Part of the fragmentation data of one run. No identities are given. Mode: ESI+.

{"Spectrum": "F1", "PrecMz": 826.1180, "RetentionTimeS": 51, "ms2": [[146.0588, 2], [188.0703, 32], [189.0734, 3], [205.0965, 8], [540.0066, 2], [622.0283, 100], [623.0313, 13], [624.0314, 2]]}

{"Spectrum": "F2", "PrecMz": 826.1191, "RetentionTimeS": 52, "ms2": [[146.0604, 3], [188.0703, 31], [189.0741, 5], [205.0972, 9], [206.0996, 1], [540.0054, 2], [622.0286, 100], [623.0315, 12], [624.0356, 2]]}

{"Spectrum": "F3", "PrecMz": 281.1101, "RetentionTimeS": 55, "ms2": [[84.0445, 5], [84.0824, 11], [91.0539, 5], [92.0519, 10], [98.0261, 8], [107.0497, 5], [119.0383, 6], [120.0802, 100], [120.1067, 8], [120.1376, 6], [121.0260, 6], [130.0658, 6], [131.0438, 5], [133.0352, 5], [136.0622, 87], [137.0412, 6], [137.0648, 5], [142.0161, 6], [146.0615, 7], [154.0869, 4], [161.0020, 4], [162.0402, 51], [162.0806, 6], [166.0829, 5], [173.1310, 5], [175.0770, 5], [175.1084, 5], [177.1002, 5], [203.0541, 6], [204.0863, 5], [219.1111, 5], [220.0563, 6], [224.0289, 5], [233.0787, 6], [263.9002, 5], [265.1464, 5]]}

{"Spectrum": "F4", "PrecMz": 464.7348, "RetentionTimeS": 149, "ms2": [[129.1039, 18], [130.1044, 7], [136.0757, 7], [138.0872, 7], [141.1060, 13], [147.1131, 26], [156.1004, 13], [165.0938, 5], [169.0938, 7], [171.1115, 23], [181.0968, 44], [183.1171, 10], [184.0951, 12], [185.0964, 6], [199.1071, 20], [201.1229, 100], [202.1227, 8], [203.1000, 12], [209.0915, 12], [209.1286, 5], [213.0889, 7], [226.1547, 9], [231.0922, 10], [244.1638, 70], [245.1716, 20], [251.1433, 6], [270.1187, 5], [310.1354, 11], [328.1537, 21], [350.6803, 29], [355.1954, 31], [360.1353, 14], [413.1647, 6], [429.2113, 5], [457.1939, 16], [462.2310, 8]]}

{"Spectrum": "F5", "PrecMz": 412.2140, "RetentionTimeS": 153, "ms2": [[86.0972, 10], [91.0530, 9], [119.0486, 7], [129.1024, 45], [136.0763, 100], [143.1196, 17], [147.1136, 15], [156.0782, 7], [173.0929, 7], [181.0616, 17], [181.0960, 7], [186.1077, 6], [187.1068, 11], [193.0892, 6], [199.0688, 19], [205.1389, 6], [215.1438, 7], [225.1172, 7], [226.1175, 24], [226.1513, 20], [227.0656, 31], [227.1599, 7], [230.0728, 7], [244.1318, 14], [244.1640, 45], [245.0768, 6], [245.1678, 6], [249.1572, 13], [256.0921, 9], [269.1150, 9], [277.1560, 10], [284.0887, 7], [291.1364, 6], [295.1008, 9], [302.0958, 6], [341.1107, 7]]}

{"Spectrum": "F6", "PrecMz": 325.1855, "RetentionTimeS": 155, "ms2": [[93.0694, 6], [95.0620, 5], [110.0608, 6], [110.0734, 5], [124.1139, 5], [130.0859, 4], [132.0751, 33], [133.0723, 5], [136.0846, 30], [137.0900, 4], [138.1009, 6], [139.1284, 6], [144.0429, 4], [148.0784, 4], [148.1094, 4], [152.1086, 12], [153.0405, 4], [164.0778, 12], [164.1063, 8], [166.1214, 8], [181.0931, 4], [182.0912, 100], [183.0958, 7], [191.0822, 16], [192.0983, 17], [193.1086, 5], [194.1188, 45], [195.1272, 10], [196.1172, 5], [198.1091, 5], [233.0352, 5], [261.1667, 7], [263.1860, 5], [280.1517, 4], [307.1723, 9], [325.1868, 12]]}

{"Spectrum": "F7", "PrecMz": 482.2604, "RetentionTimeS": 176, "ms2": [[120.0794, 100], [129.1025, 27], [130.0851, 28], [167.0491, 11], [172.1073, 11], [185.1649, 87], [187.0892, 10], [188.1431, 19], [191.1054, 11], [201.1252, 10], [202.0860, 17], [213.0522, 12], [219.1429, 16], [227.1089, 13], [229.1175, 19], [230.0771, 98], [231.0792, 12], [235.1027, 25], [240.1348, 11], [247.1463, 13], [258.1438, 47], [263.1035, 26], [276.1508, 25], [286.1400, 10], [332.1204, 23], [343.1611, 22], [344.1632, 17], [359.1375, 18], [375.2230, 28], [377.1434, 44], [378.1464, 15], [421.1730, 10], [423.2287, 13], [445.2104, 14], [455.1801, 14], [476.2168, 14]]}

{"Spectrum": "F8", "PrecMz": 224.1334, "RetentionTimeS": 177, "ms2": [[108.0803, 19], [110.0603, 100], [124.0736, 8], [125.0831, 56], [126.0882, 8], [130.0691, 11], [132.0785, 32], [133.0772, 30], [134.0948, 9], [144.0801, 20], [145.0762, 8], [146.0866, 13], [147.0898, 14], [148.0974, 12], [149.1073, 8], [159.0905, 32], [160.0951, 10], [161.1086, 10], [166.0838, 24], [171.0916, 8], [172.1009, 21], [173.1077, 26], [175.0921, 13], [175.1213, 8], [187.1227, 15], [192.0899, 10], [193.0968, 19], [194.1035, 13], [199.1230, 20], [200.1295, 50], [201.1380, 12], [204.0893, 61], [205.0980, 40], [206.1039, 13], [219.1092, 8], [221.1268, 12]]}

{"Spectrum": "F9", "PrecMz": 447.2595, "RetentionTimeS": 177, "ms2": [[84.0810, 3], [110.0691, 7], [114.0932, 3], [120.0818, 6], [128.0717, 3], [130.0487, 4], [136.0753, 5], [162.0902, 3], [166.0838, 4], [167.0937, 3], [179.0920, 6], [180.0992, 6], [187.1060, 13], [193.0956, 7], [194.1057, 3], [195.1122, 49], [196.1191, 11], [197.1216, 3], [206.1209, 4], [208.1196, 3], [219.0896, 3], [221.1275, 5], [229.1510, 3], [233.1643, 4], [259.1422, 7], [260.1511, 6], [261.1637, 3], [262.1709, 3], [278.1623, 17], [279.1651, 7], [301.1560, 5], [323.1832, 100], [324.1869, 17], [325.1909, 4], [384.2245, 4], [447.2598, 46]]}

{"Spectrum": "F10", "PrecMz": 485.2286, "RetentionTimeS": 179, "ms2": [[86.0956, 21], [110.0768, 16], [120.0797, 35], [129.1036, 15], [136.0774, 16], [137.0818, 13], [155.0412, 13], [180.1061, 18], [181.1046, 20], [185.1250, 14], [197.1298, 12], [201.1264, 13], [214.0491, 13], [217.0864, 18], [222.1011, 12], [224.1119, 20], [229.0964, 15], [244.1307, 15], [245.1390, 16], [256.0958, 13], [257.1659, 14], [285.1295, 16], [294.1518, 20], [295.1460, 15], [298.1434, 23], [316.1768, 16], [317.1798, 13], [327.1063, 12], [350.1978, 15], [351.1944, 16], [363.2086, 12], [365.1816, 12], [408.2072, 15], [409.2094, 27], [423.2244, 100], [424.2294, 20]]}

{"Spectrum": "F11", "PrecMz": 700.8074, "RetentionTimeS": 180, "ms2": [[110.0729, 15], [120.0804, 19], [129.0656, 12], [142.0643, 12], [156.0783, 23], [182.0854, 12], [184.0689, 26], [195.0408, 35], [201.0943, 17], [201.1256, 12], [212.0640, 38], [229.0928, 100], [230.0917, 19], [231.1000, 14], [234.1578, 12], [243.1316, 19], [244.0967, 14], [256.1252, 11], [266.1312, 16], [267.1097, 23], [273.1569, 24], [284.1352, 17], [348.1637, 17], [353.2004, 13], [359.1345, 31], [360.1360, 14], [376.1641, 44], [377.1693, 12], [384.1943, 21], [402.1994, 13], [472.2158, 16], [482.1892, 13], [516.2737, 12], [521.2535, 13], [539.2528, 85], [540.2580, 24]]}

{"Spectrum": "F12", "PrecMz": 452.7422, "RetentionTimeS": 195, "ms2": [[86.0957, 9], [120.0810, 100], [121.0833, 10], [129.1026, 12], [130.0857, 14], [136.0762, 6], [141.0999, 3], [147.1123, 12], [151.0844, 3], [164.0720, 4], [183.1485, 5], [185.0522, 3], [185.0900, 11], [186.1246, 7], [187.1083, 8], [195.0822, 4], [199.1816, 5], [204.1349, 37], [205.1379, 10], [207.1205, 4], [211.1477, 3], [213.0875, 11], [219.0840, 3], [233.1650, 48], [234.1664, 13], [256.1266, 3], [257.1354, 4], [261.1610, 9], [319.1587, 29], [320.1662, 5], [328.1119, 27], [385.1332, 4], [403.1483, 8], [416.1765, 6], [434.1887, 24], [444.1772, 3]]}

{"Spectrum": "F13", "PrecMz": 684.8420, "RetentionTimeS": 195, "ms2": [[110.0690, 8], [129.0954, 5], [140.0713, 8], [156.0746, 5], [157.0944, 6], [173.0887, 10], [184.1085, 5], [201.0891, 8], [213.1072, 5], [225.0937, 8], [230.1143, 7], [235.1135, 6], [238.1189, 6], [240.0953, 6], [245.1106, 6], [258.1080, 8], [284.1277, 5], [301.0992, 5], [308.1245, 6], [338.1870, 7], [343.1561, 6], [356.1924, 7], [369.1137, 5], [385.1793, 5], [402.2103, 5], [408.1819, 6], [447.7603, 6], [468.2281, 8], [485.2267, 5], [485.2697, 5], [558.2568, 6], [603.2757, 6], [622.0278, 100], [623.0298, 13], [641.7286, 5], [653.3271, 6]]}

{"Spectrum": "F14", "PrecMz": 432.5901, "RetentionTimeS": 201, "ms2": [[84.0809, 12], [115.0374, 17], [120.0800, 7], [129.1024, 79], [130.1042, 9], [141.1020, 19], [159.0645, 30], [169.0962, 20], [181.1325, 7], [183.1463, 6], [187.1073, 35], [189.0860, 11], [201.1221, 13], [209.1266, 13], [212.1359, 7], [215.0987, 14], [216.1223, 100], [217.0809, 6], [217.1258, 16], [226.1575, 19], [227.1591, 7], [228.1677, 10], [229.1548, 85], [230.1580, 13], [262.1543, 6], [279.1805, 10], [284.1236, 78], [285.1270, 11], [297.1909, 19], [357.2502, 9], [369.2133, 13], [394.2051, 5], [395.1959, 12], [397.2065, 6], [412.2185, 42], [413.2215, 11]]}

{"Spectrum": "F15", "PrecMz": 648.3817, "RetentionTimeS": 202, "ms2": [[84.0788, 5], [86.0948, 4], [120.0800, 5], [129.1020, 27], [169.0920, 5], [201.1236, 7], [215.1401, 5], [226.1555, 9], [228.1700, 6], [229.1230, 4], [229.1542, 100], [230.1562, 8], [244.1680, 7], [279.1805, 9], [284.1237, 25], [300.1561, 5], [312.1518, 5], [316.1496, 5], [331.1662, 5], [357.2488, 8], [369.2124, 8], [373.1968, 5], [385.1647, 5], [395.1906, 4], [397.2082, 11], [398.1362, 4], [445.2034, 4], [497.3095, 4], [498.2189, 6], [498.2501, 6], [544.2659, 5], [595.2683, 4], [595.2996, 5], [613.2800, 19], [646.3566, 5], [648.3759, 29]]}

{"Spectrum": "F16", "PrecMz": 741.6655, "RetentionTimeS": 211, "ms2": [[86.0963, 19], [119.0504, 6], [120.0812, 11], [136.0753, 100], [137.0789, 11], [141.1050, 4], [185.0925, 22], [185.1653, 53], [186.1687, 8], [187.1697, 5], [202.0816, 6], [213.0865, 39], [213.1581, 20], [214.0949, 5], [233.1296, 4], [243.1312, 5], [247.1070, 5], [258.1437, 5], [262.1200, 13], [265.1173, 81], [266.1214, 11], [276.1575, 5], [293.1122, 98], [294.1164, 20], [324.1189, 5], [331.1286, 4], [342.1307, 34], [343.1314, 12], [345.1725, 5], [376.1499, 7], [409.1990, 5], [430.2041, 5], [455.2144, 13], [505.1881, 6], [583.2769, 6], [597.2413, 7]]}

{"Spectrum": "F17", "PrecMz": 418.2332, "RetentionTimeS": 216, "ms2": [[132.0799, 4], [138.0906, 2], [147.0902, 7], [148.0778, 2], [159.0952, 4], [162.0927, 2], [166.0870, 9], [167.0920, 3], [168.1024, 3], [175.0859, 9], [179.0957, 5], [180.1002, 8], [187.0849, 5], [193.0971, 59], [194.0984, 6], [205.0971, 18], [206.0977, 4], [207.1128, 4], [219.1165, 2], [232.1276, 2], [233.0930, 4], [247.1425, 11], [248.1469, 4], [249.1585, 42], [250.1636, 7], [273.1595, 3], [275.1388, 7], [276.1488, 5], [292.1415, 2], [293.1476, 18], [294.1565, 100], [295.1585, 19], [296.1667, 2], [301.1547, 3], [319.1612, 6], [418.2323, 14]]}

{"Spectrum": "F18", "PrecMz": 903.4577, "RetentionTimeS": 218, "ms2": [[159.0907, 23], [201.1195, 9], [213.1223, 10], [215.1380, 78], [216.1425, 9], [244.1064, 26], [316.1841, 40], [331.1360, 17], [341.1859, 12], [359.1888, 14], [388.1673, 13], [399.2296, 10], [439.1761, 13], [447.2046, 10], [457.1838, 37], [475.1921, 27], [476.1990, 11], [513.2397, 11], [516.2971, 10], [542.2689, 17], [552.2443, 9], [558.2296, 12], [570.2676, 37], [571.2749, 13], [576.2429, 9], [588.2820, 24], [592.3016, 11], [653.3065, 20], [654.3071, 12], [661.3284, 25], [671.3152, 49], [672.3166, 30], [673.3290, 9], [689.3251, 56], [690.3272, 34], [903.4583, 100]]}

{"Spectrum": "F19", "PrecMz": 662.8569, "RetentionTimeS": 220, "ms2": [[86.0979, 7], [120.0824, 32], [136.0737, 6], [152.0582, 8], [157.0953, 15], [185.0932, 25], [185.1290, 9], [187.0724, 7], [187.1077, 26], [193.1126, 7], [197.1270, 8], [215.1391, 100], [216.1400, 15], [225.1154, 7], [229.0907, 7], [233.1634, 49], [234.1625, 15], [251.1522, 8], [258.1107, 7], [261.1580, 63], [262.1595, 19], [275.1804, 7], [280.0917, 8], [283.1401, 7], [300.1963, 7], [302.1711, 47], [303.1070, 7], [342.1837, 6], [342.2194, 7], [358.1620, 7], [361.2289, 8], [419.2551, 9], [447.2607, 15], [466.2401, 6], [622.0374, 12], [660.3944, 9]]}

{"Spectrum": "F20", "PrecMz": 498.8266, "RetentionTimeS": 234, "ms2": [[86.0982, 18], [101.0700, 12], [107.0836, 5], [110.0716, 5], [129.1027, 9], [131.0863, 8], [131.1148, 6], [142.1224, 7], [147.1149, 8], [166.0902, 7], [172.1075, 17], [182.0885, 7], [183.0828, 6], [185.1382, 5], [187.1434, 100], [188.1450, 17], [199.1504, 7], [199.1805, 6], [200.1032, 9], [209.1374, 8], [215.1397, 24], [226.1522, 15], [242.1491, 24], [244.1657, 50], [245.1644, 8], [295.1791, 7], [296.1565, 6], [313.1845, 59], [314.1911, 8], [317.2223, 6], [335.2393, 6], [355.2279, 8], [398.2838, 7], [410.2656, 7], [411.2885, 5], [426.2708, 11]]}

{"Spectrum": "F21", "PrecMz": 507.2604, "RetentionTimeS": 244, "ms2": [[110.0691, 15], [126.0905, 7], [129.1019, 9], [130.0655, 10], [147.0966, 8], [150.0928, 9], [161.1298, 7], [166.0833, 10], [182.1352, 7], [188.0696, 15], [194.1075, 9], [195.1089, 14], [197.1191, 8], [198.1261, 8], [202.1252, 8], [233.1588, 7], [245.1916, 7], [252.1176, 8], [253.1227, 9], [274.1364, 10], [283.1255, 8], [306.1521, 7], [320.1447, 8], [321.1987, 7], [328.1455, 7], [362.1492, 16], [379.1541, 18], [380.1590, 23], [381.1658, 13], [382.1743, 17], [394.2060, 7], [426.1989, 7], [504.3481, 8], [505.1943, 11], [505.2416, 100], [505.3305, 10]]}

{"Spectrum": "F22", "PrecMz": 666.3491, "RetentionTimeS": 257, "ms2": [[148.0783, 2], [160.0775, 2], [166.0885, 3], [180.1044, 2], [272.1307, 2], [273.1609, 7], [275.1804, 5], [276.1761, 3], [291.1704, 3], [293.1801, 3], [343.1594, 3], [344.1721, 6], [372.1923, 6], [373.2017, 3], [374.1672, 4], [374.1977, 2], [398.1739, 2], [399.1834, 2], [416.1811, 5], [417.1894, 10], [425.2531, 17], [469.2468, 9], [497.2727, 5], [542.2659, 4], [579.4028, 3], [593.3271, 4], [594.3448, 3], [597.3848, 2], [615.4005, 3], [622.0321, 8], [622.3603, 15], [623.3552, 3], [624.3678, 2], [649.3307, 3], [664.3340, 4], [666.3510, 100]]}

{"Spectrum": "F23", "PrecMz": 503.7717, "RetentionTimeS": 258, "ms2": [[116.0722, 9], [120.0821, 16], [130.0658, 17], [132.0793, 13], [137.0467, 11], [144.0794, 21], [149.0943, 8], [154.0662, 8], [159.0916, 100], [160.0711, 10], [171.0899, 19], [173.1265, 8], [182.0416, 9], [183.1496, 11], [185.1659, 17], [187.0809, 8], [199.1437, 9], [209.1358, 11], [211.1407, 14], [217.0958, 12], [225.1083, 10], [228.1369, 11], [234.1206, 23], [235.1222, 14], [259.1256, 10], [260.1422, 9], [262.1191, 11], [299.1442, 9], [301.1539, 20], [307.1449, 92], [308.1512, 28], [315.1691, 14], [328.2064, 9], [345.1552, 13], [354.1712, 11], [416.2371, 8]]}

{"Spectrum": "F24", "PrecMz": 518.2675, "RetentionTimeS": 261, "ms2": [[110.0719, 24], [120.0797, 63], [121.0843, 10], [129.1049, 20], [130.0836, 16], [136.0756, 10], [147.1129, 30], [159.1181, 13], [166.0897, 10], [183.1010, 9], [215.1768, 11], [217.1355, 12], [229.1587, 8], [235.1184, 26], [245.1231, 14], [279.1721, 10], [295.1165, 9], [301.1518, 9], [337.2513, 16], [339.2690, 24], [344.1656, 8], [364.1718, 8], [378.1395, 8], [382.1465, 21], [390.2988, 9], [400.1612, 46], [429.2676, 9], [483.3156, 8], [485.3750, 37], [486.3702, 9], [497.2171, 13], [501.3960, 9], [503.3826, 100], [504.3876, 9], [515.2826, 10], [516.2739, 11]]}

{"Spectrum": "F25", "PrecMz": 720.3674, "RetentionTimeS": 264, "ms2": [[104.0481, 9], [120.0792, 7], [129.0705, 7], [187.1434, 8], [200.1033, 9], [200.1406, 17], [215.1393, 100], [216.1383, 15], [228.1340, 10], [243.1331, 8], [245.1240, 9], [296.1981, 9], [325.1436, 12], [342.1753, 10], [343.1613, 7], [359.1753, 9], [369.0961, 8], [371.2288, 8], [377.1806, 9], [408.1641, 13], [425.1797, 9], [475.3605, 7], [489.2339, 8], [526.1763, 10], [531.2430, 14], [533.2902, 8], [554.7602, 9], [555.2553, 7], [556.2758, 7], [592.2700, 9], [606.2856, 8], [607.3030, 7], [622.0282, 11], [717.3316, 35], [718.3546, 14], [720.3598, 8]]}

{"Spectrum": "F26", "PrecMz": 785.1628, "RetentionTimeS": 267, "ms2": [[120.0827, 3], [129.1019, 2], [136.0757, 2], [309.2231, 2], [327.2320, 2], [345.2430, 4], [351.2328, 3], [353.2466, 13], [354.2517, 3], [355.2611, 5], [371.2550, 7], [373.2689, 3], [387.2503, 2], [389.2721, 3], [403.2451, 100], [404.2487, 27], [405.2541, 5], [421.2548, 3], [590.1619, 3], [591.1666, 4], [592.1889, 2], [618.1581, 2], [619.1580, 7], [620.1719, 3], [621.1263, 8], [622.1344, 3], [666.1525, 3], [696.1200, 2], [697.1315, 2], [698.1277, 4], [714.1240, 4], [715.1451, 2], [739.1619, 3], [740.1534, 2], [783.1600, 3], [785.1628, 41]]}

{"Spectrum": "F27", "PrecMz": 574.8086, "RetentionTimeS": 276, "ms2": [[86.0954, 23], [110.0703, 43], [120.0803, 55], [121.0815, 10], [132.1017, 22], [136.0757, 8], [138.0646, 11], [156.0791, 32], [166.0844, 12], [171.1106, 9], [180.0985, 12], [217.0996, 9], [217.1305, 26], [226.1387, 9], [233.1640, 14], [234.1688, 9], [243.1459, 11], [245.1280, 46], [246.1336, 17], [253.0920, 21], [332.1093, 9], [342.6806, 9], [358.2141, 26], [359.2110, 8], [364.1746, 23], [365.1880, 9], [376.0906, 8], [378.1436, 16], [382.1526, 22], [400.1602, 100], [401.1621, 32], [402.1650, 9], [447.2450, 9], [477.2804, 11], [497.2150, 26], [539.2858, 10]]}

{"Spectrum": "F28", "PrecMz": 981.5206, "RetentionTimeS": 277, "ms2": [[84.0452, 14], [110.0707, 19], [120.0811, 21], [129.1028, 21], [136.0744, 16], [143.1157, 26], [169.0950, 27], [171.1130, 100], [173.0869, 11], [183.1475, 13], [211.1458, 20], [216.0937, 12], [226.1564, 11], [239.1765, 19], [244.1631, 40], [284.1046, 11], [284.1928, 31], [316.1314, 14], [358.2094, 20], [439.2218, 13], [472.2653, 17], [473.2464, 13], [524.7822, 11], [571.3138, 14], [576.3090, 11], [684.0219, 16], [690.3480, 12], [699.4110, 22], [739.3753, 14], [901.4974, 22], [910.4809, 17], [910.7042, 16], [910.9617, 13], [938.9785, 20], [943.9971, 19], [981.5181, 73]]}

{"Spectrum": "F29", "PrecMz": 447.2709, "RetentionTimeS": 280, "ms2": [[92.0591, 3], [109.0688, 2], [125.0946, 3], [139.0495, 3], [156.0741, 3], [163.1124, 3], [168.0759, 3], [172.1114, 2], [183.1129, 2], [200.1447, 2], [203.1408, 2], [214.1631, 3], [223.1265, 4], [225.1546, 3], [253.1967, 3], [255.1158, 2], [287.2008, 2], [309.2167, 3], [325.1722, 2], [331.1584, 3], [333.1712, 2], [353.1782, 3], [355.2581, 7], [407.2135, 2], [409.7538, 4], [410.2604, 3], [411.2211, 3], [419.2625, 3], [426.2582, 2], [428.2186, 3], [430.2341, 3], [431.2773, 11], [432.2551, 3], [445.2179, 4], [445.2509, 6], [447.2708, 100]]}

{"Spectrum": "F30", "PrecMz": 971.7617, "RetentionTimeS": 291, "ms2": [[86.0957, 16], [104.0501, 13], [110.0712, 24], [120.0813, 25], [129.1005, 28], [136.0728, 17], [143.1175, 75], [169.0969, 24], [171.1127, 100], [173.1228, 19], [200.1357, 17], [211.1447, 15], [244.1628, 24], [284.1940, 29], [301.1276, 21], [358.2178, 20], [472.2496, 17], [571.3212, 25], [573.3048, 16], [629.8519, 30], [630.3391, 14], [770.4554, 23], [771.4389, 16], [772.4720, 24], [880.4750, 13], [880.7244, 28], [880.9761, 45], [881.4792, 13], [901.4879, 19], [908.7517, 14], [951.2679, 51], [951.5230, 68], [951.7735, 86], [952.0268, 94], [952.2659, 25], [952.5352, 21]]}

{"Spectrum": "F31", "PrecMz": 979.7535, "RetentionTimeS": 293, "ms2": [[86.0976, 19], [110.0708, 21], [120.0792, 32], [129.1006, 28], [136.0751, 16], [143.1174, 43], [169.0983, 14], [171.1120, 100], [213.1630, 20], [239.1676, 13], [244.1672, 13], [284.1973, 27], [339.2002, 12], [358.2117, 17], [381.2501, 15], [571.3174, 18], [591.3333, 11], [618.1523, 18], [752.4053, 11], [770.4434, 15], [771.4506, 12], [888.7056, 13], [889.2104, 11], [889.4825, 16], [901.5001, 12], [908.4615, 10], [908.9324, 15], [917.2536, 15], [943.9955, 11], [959.2614, 17], [959.5142, 18], [959.7688, 66], [960.0262, 37], [960.2750, 24], [960.4987, 18], [960.8019, 10]]}

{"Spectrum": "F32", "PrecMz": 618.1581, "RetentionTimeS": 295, "ms2": [[125.9892, 4], [168.0008, 4], [206.9685, 5], [208.9691, 4], [248.9126, 4], [248.9836, 4], [250.9122, 4], [289.9426, 12], [290.9306, 5], [291.9370, 5], [292.9222, 6], [311.9472, 4], [331.9517, 13], [332.9366, 3], [333.9484, 4], [336.9461, 3], [349.9667, 5], [351.9608, 9], [391.9710, 3], [393.9693, 25], [395.9692, 7], [413.9769, 10], [415.9738, 11], [416.9554, 3], [455.9854, 29], [457.9865, 4], [475.9933, 18], [477.9908, 32], [540.0063, 100], [558.0147, 40], [559.1429, 55], [560.1448, 19], [602.0256, 4], [615.3669, 3], [616.1624, 9], [618.1561, 100]]}

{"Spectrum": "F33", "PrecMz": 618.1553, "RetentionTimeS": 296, "ms2": [[247.9319, 4], [248.9819, 4], [250.9776, 3], [267.9384, 4], [269.9350, 6], [287.9461, 5], [289.9456, 4], [290.9222, 5], [309.9502, 3], [311.9510, 6], [331.9525, 6], [333.9507, 3], [349.9628, 3], [351.9602, 7], [352.0191, 3], [353.9583, 3], [371.9662, 3], [391.9759, 3], [393.9719, 17], [395.9627, 4], [411.9825, 3], [413.9806, 13], [415.9744, 12], [455.9872, 13], [457.9771, 4], [475.9935, 16], [477.9926, 35], [494.0076, 3], [540.0070, 79], [557.1500, 4], [558.0186, 17], [559.1433, 39], [560.1441, 15], [602.0228, 3], [616.1624, 7], [618.1535, 100]]}

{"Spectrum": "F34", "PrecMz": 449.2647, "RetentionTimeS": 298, "ms2": [[119.0841, 6], [121.0393, 22], [121.1039, 6], [131.0847, 5], [133.1028, 6], [135.1160, 6], [137.0455, 15], [139.0498, 100], [145.0972, 6], [147.1163, 10], [159.1163, 5], [161.1331, 9], [173.1343, 6], [175.1117, 6], [177.1250, 5], [181.1045, 5], [185.1290, 5], [187.1467, 6], [195.1387, 10], [197.1287, 7], [199.1471, 6], [211.1505, 6], [213.1675, 6], [284.1447, 5], [355.2618, 19], [356.2659, 7], [373.2669, 8], [393.2095, 9], [411.2201, 15], [419.2593, 7], [429.2321, 34], [430.2364, 8], [431.2792, 15], [433.2860, 6], [447.2415, 73], [449.2675, 44]]}

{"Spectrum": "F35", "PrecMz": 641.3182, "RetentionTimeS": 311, "ms2": [[120.0820, 7], [122.0602, 6], [149.0914, 6], [196.1057, 6], [211.1446, 6], [217.1349, 7], [230.2514, 9], [245.1245, 6], [258.0756, 6], [276.2024, 6], [288.1452, 6], [301.1537, 71], [302.1507, 15], [303.1307, 6], [303.1631, 9], [317.1490, 6], [329.1484, 13], [353.1592, 7], [355.2661, 24], [373.2757, 13], [401.1672, 11], [402.1642, 7], [413.1723, 12], [416.2129, 8], [429.1676, 47], [430.1752, 11], [431.1804, 31], [431.3097, 6], [432.1839, 10], [449.2349, 6], [462.2080, 7], [465.2642, 8], [499.2347, 6], [516.2336, 100], [517.2370, 32], [625.2985, 6]]}

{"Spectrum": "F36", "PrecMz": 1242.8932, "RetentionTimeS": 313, "ms2": [[120.0827, 3], [129.1012, 2], [136.0780, 2], [201.1255, 2], [355.2625, 47], [356.2629, 12], [357.2723, 2], [373.2737, 100], [374.2745, 22], [375.2760, 4], [391.2835, 10], [392.2792, 2], [409.2956, 2], [422.1872, 2], [426.3215, 84], [427.1443, 2], [427.3245, 16], [428.3236, 3], [431.2770, 12], [432.2798, 2], [449.2900, 2], [590.1613, 4], [718.4160, 2], [781.5447, 3], [799.4587, 2], [799.5703, 7], [800.5674, 5], [801.5801, 3], [817.5787, 36], [818.5840, 14], [819.5822, 6], [834.6120, 8], [839.5563, 5], [871.1041, 2], [902.1517, 2], [1205.5839, 2]]}

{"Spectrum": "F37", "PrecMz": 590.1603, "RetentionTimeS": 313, "ms2": [[472.1348, 3], [473.1332, 2], [517.1301, 1], [518.1307, 1], [529.1534, 3], [530.1495, 1], [531.1473, 54], [532.1495, 18], [533.1545, 3], [588.1626, 7], [590.1593, 100]]}

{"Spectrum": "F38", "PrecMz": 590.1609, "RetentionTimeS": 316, "ms2": [[121.1008, 1], [409.1606, 1], [470.1410, 1], [472.1347, 4], [473.1353, 1], [517.1388, 1], [518.1352, 1], [529.1504, 4], [530.1516, 2], [531.1473, 50], [531.2332, 1], [531.2673, 1], [532.1495, 16], [533.1516, 3], [588.1680, 6], [590.1602, 100]]}

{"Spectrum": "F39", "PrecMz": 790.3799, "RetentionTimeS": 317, "ms2": [[105.0698, 46], [106.0713, 3], [119.0503, 4], [121.0634, 19], [129.0538, 4], [129.1006, 10], [133.0466, 3], [147.0629, 5], [159.0884, 6], [199.1037, 3], [199.1749, 4], [204.0988, 3], [211.1402, 4], [217.0929, 3], [233.1147, 4], [267.1223, 20], [268.1276, 5], [281.1042, 6], [300.1574, 4], [301.2135, 6], [311.1807, 3], [385.1454, 3], [387.1815, 25], [388.1840, 10], [389.1919, 3], [401.2248, 8], [402.2346, 3], [403.2430, 11], [404.2515, 9], [407.2444, 4], [409.1617, 100], [410.1633, 25], [411.1695, 5], [411.2039, 4], [658.1103, 3], [784.3991, 3]]}

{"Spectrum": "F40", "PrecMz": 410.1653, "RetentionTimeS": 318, "ms2": [[93.0683, 16], [105.0689, 16], [119.0882, 18], [123.0818, 30], [131.0851, 48], [133.1001, 16], [135.1182, 19], [143.0836, 26], [145.1039, 25], [147.1192, 32], [157.0990, 28], [159.1142, 52], [163.1098, 20], [171.1140, 24], [175.1074, 17], [175.1474, 25], [189.1234, 17], [193.1234, 25], [199.1483, 21], [229.1567, 19], [231.1416, 17], [241.1969, 20], [245.1499, 17], [255.2103, 23], [257.2227, 27], [271.1582, 17], [273.2098, 19], [301.2184, 27], [309.2605, 31], [337.2502, 19], [338.2027, 21], [353.2526, 29], [355.2645, 56], [356.2661, 22], [394.2837, 17], [410.1650, 100]]}

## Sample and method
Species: Mus musculus
Instrument: impact
Study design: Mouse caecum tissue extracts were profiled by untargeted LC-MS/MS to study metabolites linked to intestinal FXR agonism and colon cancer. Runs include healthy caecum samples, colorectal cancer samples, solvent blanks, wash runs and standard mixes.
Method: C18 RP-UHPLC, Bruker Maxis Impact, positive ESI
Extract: methanol-water (1:1)
Material: caecum tissue
Health: healthy
Title: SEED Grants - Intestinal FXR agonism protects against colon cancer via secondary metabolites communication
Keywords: SEED Grants, Mouse, GNPS, Metabolomics
Repository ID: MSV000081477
